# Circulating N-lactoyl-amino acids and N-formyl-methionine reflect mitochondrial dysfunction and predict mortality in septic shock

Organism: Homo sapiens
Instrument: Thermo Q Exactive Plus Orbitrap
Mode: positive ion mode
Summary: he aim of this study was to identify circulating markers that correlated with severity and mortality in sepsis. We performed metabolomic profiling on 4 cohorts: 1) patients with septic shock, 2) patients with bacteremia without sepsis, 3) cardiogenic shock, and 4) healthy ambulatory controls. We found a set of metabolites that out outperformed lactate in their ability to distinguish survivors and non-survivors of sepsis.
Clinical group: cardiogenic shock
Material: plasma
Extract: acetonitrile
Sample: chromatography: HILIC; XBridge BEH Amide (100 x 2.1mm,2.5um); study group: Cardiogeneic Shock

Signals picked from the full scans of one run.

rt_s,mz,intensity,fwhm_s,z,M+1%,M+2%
256,115.087,2.1e6,8,1,6,-
259,267.059,7.4e6,7,1,10,1
259,187.058,1.6e6,7,-,-,-
260,202.119,4.5e6,7,1,8,1
261,276.181,2.3e6,5,1,13,-
262,242.100,7.8e6,5,1,10,-
262,220.118,5.2e6,5,1,10,-
262,246.108,1.8e6,7,1,9,-
265,86.096,4.8e7,6,-,-,-
265,84.081,3.8e6,4,-,-,-
266,132.102,1.0e8,6,1,7,-
266,148.097,1.3e6,4,1,17,-
266,221.092,1.2e6,7,-,-,-
266,221.045,1.2e6,6,1,5,-
267,130.086,8.9e7,6,1,0,-
267,86.096,4.3e7,5,1,6,-
267,84.081,1.3e7,5,1,6,1
267,131.090,5.7e6,6,1,5,6
270,104.107,5.0e6,5,-,-,-
270,86.060,1.7e6,4,-,-,-
271,244.079,8.0e6,7,1,8,1
271,139.050,3.0e6,6,1,5,-
271,175.058,2.9e6,5,1,4,-
271,146.081,2.8e6,6,1,6,-
271,168.063,2.3e6,5,1,7,-
271,260.053,1.7e6,7,1,9,6
271,184.058,1.4e6,5,-,-,-
272,158.118,5.1e6,6,1,8,-
272,142.086,1.4e6,5,1,6,-
272,162.014,1.3e6,6,-,-,-
273,150.058,4.8e7,7,1,5,5
273,221.158,2.8e7,7,1,10,1
273,218.139,1.8e7,7,1,10,1
273,133.032,1.3e7,6,1,6,5
273,194.022,1.2e6,8,1,6,5
274,104.107,1.2e8,11,-,-,-
274,246.095,1.7e6,5,1,7,-
276,279.084,1.7e6,4,-,-,-
278,118.086,3.8e8,8,1,0,-
278,283.163,1.4e7,7,1,11,-
278,140.068,1.3e7,8,1,6,-
278,257.147,1.1e7,6,1,10,-
278,221.186,6.8e6,7,1,10,-
278,156.042,2.1e6,8,1,6,7
279,144.102,5.0e8,10,1,0,-
279,287.196,6.0e7,6,1,15,1
279,261.181,5.5e7,5,1,12,1
279,145.105,3.8e7,10,1,3,1
279,119.090,2.0e7,8,1,2,-
279,247.202,2.0e7,7,1,11,1
279,235.165,1.7e7,6,1,9,-
279,166.084,1.0e7,7,1,6,-
279,309.178,7.8e6,7,1,14,-
282,130.086,1.9e7,7,1,8,-
283,202.155,1.2e7,9,1,10,-
283,156.077,2.3e6,15,1,7,-
284,176.139,4.2e6,12,1,7,-
285,134.118,1.3e6,4,-,-,-
286,104.107,1.8e8,7,1,0,-
286,105.110,1.0e7,8,1,2,-
286,411.049,5.0e6,8,1,13,2
286,119.049,2.8e6,8,1,8,-
286,91.054,1.7e6,5,1,11,-
288,182.081,1.1e8,7,1,10,-
288,165.055,2.0e7,6,1,10,-
288,136.076,1.8e7,6,1,7,-
288,123.044,6.2e6,7,1,7,-
288,147.044,2.6e6,5,1,9,-
288,204.063,1.8e6,6,-,-,-
289,72.081,3.4e6,5,-,-,-
289,158.067,2.5e6,5,-,-,-
290,138.055,9.5e6,6,1,8,-
290,180.049,5.9e6,7,1,4,-
290,509.177,1.7e6,6,1,24,-
290,122.081,1.3e6,7,1,5,-
290,196.023,1.2e6,7,1,5,-
291,350.085,8.3e6,6,1,16,2
291,445.182,4.2e6,6,1,20,-
291,366.059,3.8e6,6,1,15,6
291,119.016,3.4e6,7,1,5,4
291,345.129,2.1e6,7,1,17,-
291,152.071,1.8e6,6,1,9,-
292,160.097,4.1e7,6,1,8,1
292,72.081,4.0e7,5,1,5,-
292,148.097,8.6e6,7,1,6,-
292,218.150,2.8e6,6,1,10,-
293,212.103,6.1e6,6,1,9,-
293,243.101,1.6e6,6,1,10,-
295,126.022,4.4e7,7,1,2,4
295,72.081,3.2e7,7,1,6,-
295,104.071,4.6e6,5,-,-,-
295,262.165,1.4e6,5,-,-,-
295,523.048,1.3e6,6,1,13,15
296,171.077,1.4e7,6,1,7,-
297,279.084,2.0e6,12,-,-,-
298,207.142,9.6e7,6,1,9,1
298,104.071,2.6e7,5,-,-,-
298,85.028,4.0e6,6,1,4,-
298,226.105,3.0e6,8,1,9,-
299,204.123,3.7e8,6,1,10,1
299,407.239,1.4e6,4,-,-,-
300,229.155,3.2e7,5,1,10,-
300,70.065,9.2e6,4,-,-,-
300,116.076,3.5e6,8,1,7,104
300,160.035,2.3e6,5,-,-,-
302,197.090,1.3e7,5,1,8,-
302,137.071,1.2e7,9,1,7,-
302,138.053,8.3e6,5,1,5,-
302,130.086,7.2e6,8,1,7,-
302,169.986,2.9e6,9,-,-,-
302,140.068,1.5e6,7,-,-,-
303,116.071,8.1e8,9,1,0,-
303,117.074,4.7e7,8,1,3,-
303,70.065,1.6e7,7,1,10,-
303,212.103,2.8e6,5,1,10,-
303,204.030,2.1e6,8,-,-,-
303,231.134,1.4e6,5,-,-,-
304,175.108,1.6e7,6,1,8,-
304,148.004,4.0e6,7,-,-,-
304,241.155,3.0e6,6,1,11,-
304,158.081,1.9e6,7,1,8,-
304,383.116,1.5e6,13,1,16,-
305,203.053,1.1e8,14,1,7,1
305,209.073,7.6e7,14,1,0,2
305,186.113,9.2e6,10,1,10,-
305,141.066,6.5e6,3,-,-,-
305,205.068,5.8e6,7,1,7,3
305,244.079,5.6e6,14,-,-,-
305,208.069,4.8e6,14,-,-,-
305,250.099,4.2e6,14,-,-,-
305,116.067,3.4e6,10,1,4,5
305,389.136,2.4e6,13,1,7,-
305,173.092,2.0e6,12,1,12,-
305,219.027,1.8e6,17,1,7,8
305,359.071,1.3e6,5,-,-,-
306,118.086,8.7e6,9,-,-,-
306,337.089,5.0e6,5,1,11,8
306,182.081,4.4e6,12,-,-,-
306,182.048,3.5e6,9,1,7,-
306,161.129,2.2e6,16,1,9,-
306,117.068,1.8e6,5,-,-,-
307,141.066,3.7e7,3,1,7,-
307,188.128,1.3e7,6,1,9,-
307,282.120,7.8e6,6,1,12,-
307,198.088,1.3e6,5,-,-,-
309,147.047,7.1e6,6,1,6,4
309,248.149,5.9e6,6,1,14,-
309,164.074,5.6e6,6,1,7,5
310,157.061,2.1e6,14,1,8,-
310,312.111,1.8e6,6,-,-,-
311,104.071,1.3e7,3,1,11,1
311,247.092,7.7e6,6,1,10,4
311,198.097,6.3e6,7,1,6,-
311,204.118,4.2e6,7,-,-,-
311,180.087,3.3e6,8,1,6,-
311,186.107,2.1e6,7,-,-,-
313,104.071,3.2e7,5,1,5,-
313,286.120,2.7e6,5,-,-,-
313,277.089,1.6e6,5,1,9,-
314,230.096,1.0e7,6,1,10,4
314,252.078,9.3e6,5,1,9,-
314,162.113,6.8e6,6,1,7,-
314,106.086,4.7e6,6,1,5,-
314,263.074,1.7e6,6,1,8,15
316,246.091,2.1e6,4,-,-,-
316,127.050,1.3e6,6,1,5,-
316,344.134,1.3e6,6,1,15,-
317,269.124,6.8e6,5,1,13,-
317,280.139,5.8e6,5,1,12,-
317,128.071,4.7e6,6,1,7,-
317,118.086,4.6e6,7,-,-,-
317,286.159,3.8e6,5,-,-,-
317,396.108,2.8e6,4,-,-,-
317,148.097,2.4e6,9,1,6,-
318,169.036,1.3e7,5,1,5,-
318,134.081,6.8e6,5,1,6,-
318,245.161,1.5e6,6,1,13,-
318,90.055,1.2e6,5,-,-,-
319,122.081,3.6e6,14,1,5,-
319,295.129,2.4e6,5,-,-,-
319,131.118,2.1e6,8,1,7,-
319,417.198,1.6e6,5,1,17,-
319,102.055,1.4e6,6,-,-,-
320,90.055,8.0e6,4,1,3,-
320,148.043,4.1e6,5,-,-,-
322,293.063,3.4e6,4,-,-,-
322,143.082,3.2e6,5,-,-,-
322,219.027,2.4e6,5,-,-,-
322,225.047,1.8e6,5,-,-,-
322,160.097,1.8e6,5,-,-,-
322,166.086,1.4e6,5,-,-,-
324,137.944,3.0e6,4,1,5,-
325,218.943,1.9e6,12,-,-,-
325,156.042,1.8e6,8,-,-,-
326,119.925,2.6e6,9,-,-,-
326,316.920,2.4e6,9,1,7,20
329,136.940,3.1e8,14,1,2,15
329,234.917,1.5e8,13,1,4,22
329,332.894,1.3e8,12,1,6,28
329,176.875,7.4e7,19,1,1,22
